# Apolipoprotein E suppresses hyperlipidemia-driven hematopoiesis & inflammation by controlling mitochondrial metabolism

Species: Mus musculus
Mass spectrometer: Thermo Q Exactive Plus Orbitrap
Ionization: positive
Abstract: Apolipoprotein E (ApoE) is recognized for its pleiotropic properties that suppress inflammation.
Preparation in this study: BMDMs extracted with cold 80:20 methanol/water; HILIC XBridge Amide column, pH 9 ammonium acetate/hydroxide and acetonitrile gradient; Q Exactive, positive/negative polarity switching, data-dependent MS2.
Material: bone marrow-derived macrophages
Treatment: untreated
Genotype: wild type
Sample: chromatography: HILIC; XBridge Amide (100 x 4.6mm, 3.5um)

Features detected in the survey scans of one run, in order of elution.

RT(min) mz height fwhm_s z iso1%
7.33 722.0145 7.6e4 33 - -
7.33 715.1271 6.3e4 17 - -
7.33 159.0916 6.2e4 10 - -
7.36 74.0712 2.8e5 7 - -
7.36 116.1069 1.6e5 9 - -
7.36 737.9889 1.3e5 38 - -
7.36 268.1041 6.0e4 12 - -
7.36 130.1589 5.9e4 57 - -
7.36 711.0025 5.2e4 16 - -
7.39 188.0704 9.0e5 14 1 15
7.39 207.1126 4.0e5 12 - -
7.39 60.0639 6.7e4 43 - -
7.39 210.0793 5.8e4 10 - -
7.39 366.5485 5.8e4 17 - -
7.42 425.1371 5.5e5 9 1 24
7.42 166.0788 1.8e5 12 - -
7.42 144.0807 1.4e5 12 - -
7.42 196.1178 1.3e5 16 - -
7.42 118.0650 1.0e5 14 - -
7.42 276.1804 1.0e5 14 - -
7.42 130.0650 8.9e4 12 - -
7.42 146.0599 6.0e4 12 - -
7.42 341.0447 5.1e4 21 - -
7.45 605.0625 3.4e5 38 - -
7.45 145.1334 1.4e5 7 - -
7.45 720.0173 1.1e5 38 - -
7.45 131.0490 9.5e4 12 - -
7.45 552.5587 8.2e4 16 - -
7.45 96.0555 5.8e4 15 - -
7.45 553.5577 5.4e4 21 - -
7.47 340.0467 8.5e5 38 - -
7.47 336.0527 4.9e5 38 - -
7.47 104.0665 4.6e5 8 - -
7.47 104.0942 3.9e5 7 - -
7.47 104.1150 3.2e5 7 - -
7.47 225.0945 2.2e5 8 - -
7.47 104.0978 1.8e5 8 - -
7.47 603.0649 1.6e5 35 - -
7.47 181.0373 1.5e5 33 - -
7.47 417.5542 9.7e4 33 - -
7.47 190.0861 9.3e4 12 - -
7.47 611.0508 8.6e4 33 - -
7.47 149.0595 8.3e4 9 - -
7.47 610.0545 7.8e4 24 - -
7.47 250.1275 7.8e4 7 - -
7.47 819.0701 6.2e4 15 - -
7.47 103.0541 5.6e4 12 - -
7.50 147.1173 1.1e6 8 - -
7.50 104.1115 1.0e6 7 - -
7.50 104.1461 7.9e5 8 - -
7.50 106.1109 7.9e5 8 - -
7.50 104.1190 7.0e5 7 - -
7.50 226.0908 6.5e5 10 - -
7.50 88.0756 5.9e5 10 - -
7.50 104.1015 5.5e5 12 - -
7.50 104.0955 4.9e5 8 - -
7.50 104.1125 4.8e5 7 - -
7.50 60.0810 4.5e5 10 - -
7.50 104.6030 3.9e5 7 - -
7.50 103.6142 3.9e5 7 - -
7.50 132.0962 2.3e5 8 - -
7.50 76.0756 1.4e5 10 - -
7.50 86.0599 1.2e5 10 - -
7.50 714.0274 7.1e4 45 - -
7.50 312.5469 4.7e4 21 - -
7.53 104.0680 5.7e5 8 - -
7.53 104.1210 2.4e5 7 - -
7.53 132.1068 2.2e5 10 - -
7.53 739.9891 1.6e5 14 - -
7.53 725.0468 4.7e4 22 - -
7.56 132.0966 3.1e5 10 - -
7.56 148.0966 1.6e5 17 - -
7.59 79.2286 5.1e5 31 - -
7.59 549.0646 1.2e5 22 - -
7.59 411.1211 1.1e5 9 - -
7.59 714.5640 7.0e4 19 - -
7.59 157.0971 6.8e4 10 - -
7.61 446.0532 8.3e5 38 1 17
7.61 460.1202 7.6e5 9 1 24
7.61 552.0601 7.2e5 36 - -
7.61 499.0564 7.1e5 36 - -
7.61 444.0561 6.9e5 41 1 27
7.61 553.0585 6.1e5 36 - -
7.61 501.0534 5.6e5 34 - -
7.61 554.0560 4.9e5 36 - -
7.61 79.0068 4.8e5 36 - -
7.61 79.4505 4.4e5 36 - -
7.61 134.1174 3.7e5 9 - -
7.61 607.0593 3.6e5 36 - -
7.61 179.0403 3.3e5 40 - -
7.61 555.0548 3.1e5 36 - -
7.61 874.0708 2.8e5 33 1 84
7.61 872.0732 2.7e5 33 - -
7.61 79.0055 2.5e5 15 - -
7.61 79.6724 2.4e5 15 - -
7.61 79.4492 2.4e5 36 - -
7.61 78.7849 2.4e5 36 - -
7.61 503.0504 2.3e5 34 - -
7.61 723.0504 2.2e5 34 - -
7.61 660.0614 2.2e5 36 - -
7.61 556.0530 2.0e5 38 1 44
7.61 871.0745 1.8e5 29 - -
7.61 174.1123 1.6e5 10 - -
7.61 662.0586 1.6e5 14 - -
7.61 79.6711 1.4e5 14 - -
7.61 419.5515 1.3e5 15 - -
7.61 78.7835 1.2e5 35 - -
7.61 656.0674 1.2e5 33 - -
7.61 664.0569 9.8e4 33 - -
7.61 79.8943 8.8e4 14 - -
7.61 366.5482 7.2e4 12 - -
7.61 722.0151 6.7e4 17 - -
7.61 416.5558 5.4e4 29 - -
7.61 79.8933 4.8e4 36 - -
7.64 60.0558 9.9e5 5 - -
7.64 497.0593 5.6e5 36 1 9
7.64 393.0501 3.2e5 36 - -
7.64 391.0531 3.2e5 38 - -
7.64 658.0650 2.0e5 15 - -
7.64 283.0496 1.8e5 33 - -
7.64 604.0642 1.7e5 33 - -
7.64 287.0437 1.7e5 38 - -
7.64 395.0469 1.4e5 33 - -
7.64 389.0559 1.3e5 36 - -
7.64 870.0760 1.1e5 31 - -
7.64 180.1017 1.1e5 27 - -
7.64 471.5563 1.0e5 31 - -
7.64 713.5631 9.4e4 14 - -
7.64 713.1296 8.7e4 36 - -
7.64 715.1274 7.4e4 10 - -
7.64 878.0641 7.0e4 12 - -
7.64 712.5651 5.8e4 33 - -
7.64 452.0444 5.5e4 9 - -
7.67 177.0433 3.5e5 41 - -
7.67 442.0591 2.3e5 40 1 38
7.67 418.5527 1.3e5 33 - -
7.67 339.0479 1.2e5 36 - -
7.67 314.1807 1.0e5 14 - -
7.70 338.0498 8.9e5 45 - -
7.70 551.0614 4.9e5 36 - -
7.70 718.0567 4.3e5 36 - -
7.70 342.0438 3.4e5 41 - -
7.70 873.0724 3.0e5 34 - -
7.70 550.0628 3.0e5 36 - -
7.70 79.2273 2.9e5 38 - -
7.70 285.0466 2.8e5 40 - -
7.70 606.0612 2.7e5 34 - -
7.70 495.0623 2.1e5 36 - -
7.70 609.0563 2.1e5 33 - -
7.70 608.0585 2.0e5 33 - -
7.70 450.0474 1.7e5 40 - -
7.70 344.0409 1.1e5 27 - -
7.70 473.5533 9.5e4 35 - -
7.70 470.5572 8.0e4 12 - -
7.70 124.0392 7.8e4 46 - -
7.70 505.0474 7.7e4 41 - -
7.70 289.0409 6.3e4 33 - -
7.70 874.5686 5.8e4 12 - -
7.70 551.5609 5.3e4 12 - -
7.73 192.1017 6.0e4 12 - -
7.73 189.0869 5.8e4 9 - -
7.73 341.0447 5.5e4 12 - -
7.73 397.0442 5.3e4 12 - -
7.73 203.0814 4.6e4 7 - -
7.76 130.0499 6.3e5 15 - -
7.76 302.1958 5.5e5 27 1 18
7.76 148.0603 4.5e5 14 - -
7.76 171.0763 1.5e5 17 - -
7.76 173.0920 1.2e5 17 - -
7.76 197.0919 7.1e4 12 - -
7.79 270.1545 1.2e6 7 - -
7.79 147.0762 5.0e5 15 - -
7.79 253.1280 4.8e5 7 - -
7.79 132.1105 2.5e5 19 - -
7.79 159.0762 1.9e5 25 - -
7.79 159.0650 1.8e5 7 - -
7.79 137.0458 1.4e5 22 - -
7.79 268.1038 1.3e5 62 - -
7.79 103.9551 1.3e5 27 - -
7.82 134.0267 7.8e5 8 - -
7.82 144.0654 6.5e5 8 - -
7.82 244.0926 6.2e5 7 - -
7.82 128.0705 5.9e5 37 - -
7.82 189.0575 5.6e5 7 - -
7.82 275.1099 4.1e5 7 - -
7.82 158.0810 3.8e5 27 - -
7.82 120.1019 3.2e5 14 - -
7.82 217.0818 3.1e5 7 - -
7.82 210.0790 3.0e5 5 - -
7.82 290.1958 2.4e5 12 - -
7.82 292.1751 2.0e5 7 - -
7.82 311.1248 2.0e5 10 - -
7.82 204.0865 2.0e5 8 - -
7.82 313.1041 1.9e5 13 - -
7.82 155.0700 1.8e5 17 - -
7.82 129.0658 1.8e5 41 - -
7.82 112.0505 1.7e5 10 - -
7.82 188.0915 1.7e5 13 - -
7.82 69.0699 1.7e5 12 - -
7.82 218.1479 1.7e5 12 - -
